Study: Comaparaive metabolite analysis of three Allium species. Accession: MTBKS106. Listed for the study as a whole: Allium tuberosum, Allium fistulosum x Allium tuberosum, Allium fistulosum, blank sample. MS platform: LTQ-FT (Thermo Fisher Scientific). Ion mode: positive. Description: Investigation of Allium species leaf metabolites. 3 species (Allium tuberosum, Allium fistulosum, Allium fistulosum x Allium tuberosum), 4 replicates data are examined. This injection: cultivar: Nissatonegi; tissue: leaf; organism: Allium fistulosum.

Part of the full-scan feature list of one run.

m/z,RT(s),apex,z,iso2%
415.321,2348,2.8e4,-,-
612.167,2348,1.9e4,-,-
142.097,2348,1.5e4,-,-
496.227,2350,5.9e4,2,-
397.310,2350,4.2e4,-,-
1101.664,2350,1.8e4,1,-
540.939,2350,1.8e4,-,-
552.428,2352,2.0e4,-,-
962.546,2354,2.4e4,-,-
224.012,2356,7.3e4,-,-
818.413,2358,2.6e4,-,-
389.105,2358,2.3e4,-,-
683.089,2358,1.4e4,-,-
1408.788,2360,1.9e4,-,-
463.119,2360,1.4e4,-,-
391.284,2362,1.7e4,-,-
1140.656,2363,1.8e4,-,-
539.619,2365,2.7e4,-,-
378.025,2365,2.2e4,-,-
593.158,2365,1.4e4,-,-
359.748,2367,2.6e4,-,-
775.536,2367,2.4e4,-,-
810.951,2367,2.1e4,-,-
317.095,2367,1.7e4,-,-
359.742,2367,1.7e4,-,-
540.613,2369,9.3e4,-,-
723.432,2369,6.1e4,1,-
496.227,2369,3.0e4,2,-
378.029,2369,2.3e4,-,-
540.938,2369,2.1e4,-,-
142.098,2369,1.9e4,-,-
470.357,2369,1.8e4,-,-
810.903,2371,8.3e4,-,-
330.337,2371,3.8e4,-,-
955.398,2371,2.2e4,-,-
810.884,2373,3.2e4,2,-
266.233,2373,3.0e4,-,-
962.548,2377,1.6e4,-,-
227.983,2377,1.4e4,-,-
489.037,2379,3.3e4,-,-
463.120,2381,1.5e4,-,-
1120.729,2383,1.6e4,-,-
810.935,2385,4.1e4,-,-
463.137,2385,2.4e4,-,-
478.293,2387,4.3e4,-,-
552.429,2387,1.9e4,-,-
142.097,2387,1.3e4,-,-
599.410,2389,6.4e4,1,-
224.012,2389,6.2e4,-,-
539.614,2389,2.1e4,-,-
540.939,2389,1.8e4,-,-
599.400,2389,1.5e4,-,-
540.613,2393,8.5e4,-,-
962.295,2393,2.3e4,-,-
142.097,2394,1.6e4,-,-
483.050,2394,1.4e4,-,-
1140.656,2396,1.6e4,-,-
409.031,2398,3.0e4,-,-
810.903,2402,8.9e4,-,-
540.947,2402,8.0e4,-,-
810.434,2402,5.6e4,-,-
1056.843,2402,3.9e4,-,-
539.631,2402,1.9e4,-,-
539.146,2402,1.7e4,-,-
1102.670,2402,1.4e4,-,-
655.390,2405,2.7e4,-,-
376.028,2405,2.5e4,-,-
360.347,2405,1.9e4,-,-
378.039,2407,4.3e4,-,-
613.483,2407,1.7e4,-,-
1355.075,2409,2.4e4,-,-
235.176,2409,2.2e4,-,-
563.056,2409,1.4e4,-,-
781.558,2409,1.4e4,-,-
224.012,2411,6.5e4,-,-
482.154,2411,1.3e4,-,-
609.240,2413,1.8e4,-,-
541.282,2414,3.7e4,-,-
463.137,2414,2.5e4,-,-
1470.429,2414,2.4e4,-,-
1470.763,2418,2.0e4,-,-
389.105,2418,1.6e4,-,-
1470.095,2420,3.1e4,-,-
483.050,2420,1.6e4,-,-
558.586,2422,3.0e4,-,-
810.450,2422,3.0e4,-,-
1102.821,2422,2.7e4,-,-
757.110,2422,1.4e4,-,-
1495.734,2422,1.4e4,-,-
316.100,2422,1.4e4,-,-
615.404,2424,4.1e4,-,-
1469.760,2424,2.5e4,-,-
378.029,2424,2.0e4,-,-
241.074,2424,1.6e4,-,-
1103.072,2426,2.9e4,-,-
568.191,2426,1.8e4,-,-
512.273,2426,1.7e4,-,-
481.156,2426,1.7e4,-,-
539.610,2426,1.7e4,-,-
469.354,2427,6.5e4,-,-
378.039,2427,3.9e4,-,-
317.090,2429,9.7e4,-,-
555.175,2429,2.5e4,-,-
142.098,2429,2.2e4,-,-
215.849,2429,1.8e4,-,-
578.812,2429,1.7e4,-,-
489.037,2431,3.5e4,-,-
224.012,2433,6.4e4,-,-
810.377,2433,4.0e4,2,-
810.844,2435,1.8e4,-,-
463.118,2435,1.5e4,-,-
1102.570,2437,2.1e4,-,-
1120.732,2438,1.6e4,-,-
1142.672,2440,2.4e4,-,-
316.087,2440,1.6e4,-,-
224.012,2442,6.2e4,-,-
266.233,2442,2.8e4,-,-
1143.340,2442,1.4e4,-,-
446.254,2444,6.6e4,-,-
846.444,2446,7.9e4,1,-
556.163,2446,5.8e4,-,-
515.137,2446,3.6e4,-,-
1017.518,2446,3.3e4,2,-
299.149,2446,2.5e4,-,-
378.028,2446,2.1e4,-,-
516.295,2446,1.7e4,-,-
1123.642,2446,1.5e4,-,-
790.243,2448,7.7e4,1,108
649.386,2448,7.5e4,-,-
296.609,2448,7.1e4,-,-
391.109,2448,6.8e4,-,-
1023.460,2448,3.4e4,1,-
794.237,2448,2.3e4,-,-
1495.726,2448,1.9e4,-,-
578.311,2448,1.7e4,-,-
142.097,2448,1.5e4,-,-
249.206,2450,3.1e4,-,-
415.018,2450,2.0e4,-,-
1125.686,2450,1.6e4,-,-
227.983,2450,1.6e4,-,-
308.001,2452,2.4e4,-,-
359.750,2452,2.0e4,-,-
1101.667,2452,1.6e4,-,-
532.349,2455,6.5e4,-,-
615.247,2455,6.4e4,-,-
285.124,2455,4.9e4,-,-
353.269,2455,3.3e4,-,-
1123.595,2455,2.9e4,-,-
1057.345,2457,2.2e4,-,-
305.637,2457,1.9e4,-,-
318.093,2457,1.8e4,-,-
515.329,2457,1.6e4,-,-
655.390,2461,4.3e4,-,-
359.746,2461,2.2e4,-,-
317.096,2463,1.7e4,-,-
297.137,2463,1.5e4,-,-
269.809,2463,1.5e4,-,-
723.432,2465,7.7e4,1,-
311.995,2465,1.4e4,-,-
338.109,2467,2.6e4,-,-
481.157,2469,1.7e4,-,-
541.281,2473,3.5e4,-,-
380.981,2473,3.1e4,-,-
539.624,2473,2.1e4,-,-
269.812,2475,2.0e4,-,-
537.137,2475,1.3e4,-,-
507.272,2476,3.8e4,1,-
610.294,2476,3.2e4,-,-
318.090,2478,2.2e4,-,-
757.109,2478,1.8e4,-,-
378.028,2480,2.3e4,-,-
856.259,2480,1.5e4,-,-
249.206,2482,3.4e4,-,-
269.814,2482,1.8e4,-,-
1120.730,2482,1.6e4,-,-
376.031,2484,3.1e4,-,-
1102.819,2484,2.1e4,-,-
463.118,2484,2.0e4,-,-
235.178,2486,3.5e4,-,-
810.876,2487,3.0e4,-,-
142.097,2487,1.7e4,-,-
665.390,2487,1.3e4,-,-
224.012,2489,6.1e4,-,-
810.936,2489,4.5e4,-,-
610.305,2489,1.9e4,-,-
563.056,2489,1.8e4,-,-
198.185,2489,1.4e4,-,-
391.109,2491,7.0e4,-,-
463.137,2491,2.9e4,-,-
532.348,2491,2.8e4,-,-
812.420,2491,2.4e4,-,-
537.142,2491,1.9e4,-,-
454.293,2492,1.0e5,-,-
376.031,2492,3.2e4,-,-
409.031,2492,2.6e4,-,-
818.413,2492,1.8e4,-,-
540.613,2494,9.4e4,-,-
539.147,2494,2.3e4,-,-
389.105,2496,2.4e4,-,-
810.469,2496,1.7e4,-,-
